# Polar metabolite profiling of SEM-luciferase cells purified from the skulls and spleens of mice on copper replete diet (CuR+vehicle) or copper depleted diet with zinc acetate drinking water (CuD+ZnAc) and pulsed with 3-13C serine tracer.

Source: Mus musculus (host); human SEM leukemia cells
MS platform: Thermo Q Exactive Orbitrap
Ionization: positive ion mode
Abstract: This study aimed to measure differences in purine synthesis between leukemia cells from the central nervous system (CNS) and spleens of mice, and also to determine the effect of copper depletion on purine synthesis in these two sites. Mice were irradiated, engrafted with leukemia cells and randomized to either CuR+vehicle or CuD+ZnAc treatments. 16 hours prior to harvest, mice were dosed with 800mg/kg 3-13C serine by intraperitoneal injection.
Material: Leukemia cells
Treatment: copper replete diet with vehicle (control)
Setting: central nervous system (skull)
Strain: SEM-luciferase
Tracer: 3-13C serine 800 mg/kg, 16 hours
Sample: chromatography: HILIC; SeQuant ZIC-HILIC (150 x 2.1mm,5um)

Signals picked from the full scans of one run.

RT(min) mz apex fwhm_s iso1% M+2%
6.32 192.108 1.8e7 13 - -
6.32 123.044 1.3e7 13 8 -
6.32 285.048 1.1e7 15 10 -
6.32 147.043 7.3e6 13 11 -
6.32 444.124 4.3e6 13 30 -
6.32 145.099 4.3e6 11 - -
6.32 115.039 4.2e6 15 - -
6.32 174.084 3.6e6 13 - -
6.32 137.078 3.3e6 11 - -
6.32 111.091 1.6e6 123 - -
6.34 118.065 1.8e6 13 - -
6.38 88.112 1.1e7 28 6 -
6.38 162.103 2.4e6 10 - -
6.40 176.139 3.3e6 64 9 -
6.43 161.091 3.3e6 14 17 -
6.43 162.105 2.6e6 13 - -
6.45 371.094 2.5e6 18 24 -
6.47 162.112 5.0e8 22 8 1
6.47 160.133 3.0e6 21 9 14
6.49 163.109 1.6e6 23 - -
6.51 146.117 1.1e8 22 8 -
6.51 162.106 2.8e6 13 - -
6.53 124.086 1.0e7 5 - -
6.55 162.105 3.2e6 16 - -
6.61 385.109 1.1e7 17 19 5
6.70 721.473 1.8e6 94 - -
6.70 365.155 1.7e6 18 16 -
6.72 175.107 4.4e6 17 - -
6.74 74.096 4.3e6 23 - -
6.76 166.052 4.7e6 17 6 5
6.76 113.107 2.4e6 88 - -
6.82 648.428 3.0e6 77 - -
6.82 810.102 2.6e6 18 40 15
6.82 444.354 2.4e6 78 - -
6.87 104.070 1.1e7 18 4 -
6.89 173.020 3.3e6 34 - -
6.93 362.104 2.9e6 15 18 -
6.93 98.984 2.1e6 34 - -
6.95 247.052 6.5e7 34 7 2
6.95 269.032 1.6e7 33 7 2
6.95 322.998 5.0e6 23 - -
6.95 438.075 2.1e6 17 17 -
6.95 300.983 1.9e6 22 13 13
6.95 565.022 1.6e6 13 18 -
6.97 192.049 3.4e7 26 7 -
6.97 318.991 3.3e7 23 11 9
6.97 122.081 3.1e6 20 6 -
7.09 647.424 6.0e6 77 - -
7.16 139.122 9.9e6 134 - -
7.16 130.159 8.6e6 64 - -
7.16 148.096 5.5e6 21 - -
7.16 247.134 2.8e6 20 10 -
7.16 167.154 2.4e6 432 - -
7.16 226.177 2.1e6 82 - -
7.18 292.000 8.3e6 36 9 -
7.20 333.022 2.0e6 34 - -
7.22 276.135 5.6e6 14 - -
7.32 235.088 9.1e7 16 9 1
7.33 74.096 6.6e6 29 - -
7.33 332.061 2.1e6 16 - -
7.33 252.138 1.6e6 18 - -
7.39 212.093 2.5e7 18 7 4
7.39 191.102 1.2e7 18 7 -
7.39 102.055 4.7e6 44 - -
7.39 219.094 2.6e6 15 - -
7.41 174.039 4.3e6 14 6 -
7.41 248.107 2.4e6 11 16 -
7.43 74.096 7.2e6 6 - -
7.45 90.055 5.6e6 16 - -
7.45 323.050 2.6e6 14 14 -
7.47 338.327 8.3e6 14 24 -
7.47 110.071 3.8e6 8 - -
7.49 274.084 5.7e6 14 - -
7.49 231.093 1.7e6 18 - -
7.51 177.043 2.5e6 26 - -
7.53 285.037 2.3e6 27 - -
7.54 90.055 1.4e7 6 - -
7.54 74.096 8.9e6 14 5 -
7.54 110.071 6.1e6 5 - -
7.54 391.034 2.0e6 25 - -
7.56 132.066 8.4e7 19 6 1
7.56 86.060 3.2e6 9 - -
7.56 442.034 1.7e6 23 - -
7.58 713.033 2.0e7 26 10 80
7.58 709.039 9.0e6 27 - -
7.58 340.031 5.9e6 27 - -
7.58 114.054 1.8e6 22 - -
7.60 711.036 1.8e7 26 11 -
7.60 717.027 1.0e7 26 - -
7.60 132.071 7.5e6 13 - -
7.60 338.036 6.6e6 27 - -
7.60 446.027 5.3e6 25 - -
7.60 412.095 4.3e6 10 20 -
7.60 444.031 4.2e6 25 - -
7.60 719.025 4.0e6 24 - -
7.60 336.039 4.0e6 26 - -
7.60 310.101 3.7e6 14 - -
7.60 448.025 3.2e6 26 - -
7.60 501.024 2.7e6 24 - -
7.60 393.030 2.1e6 27 - -
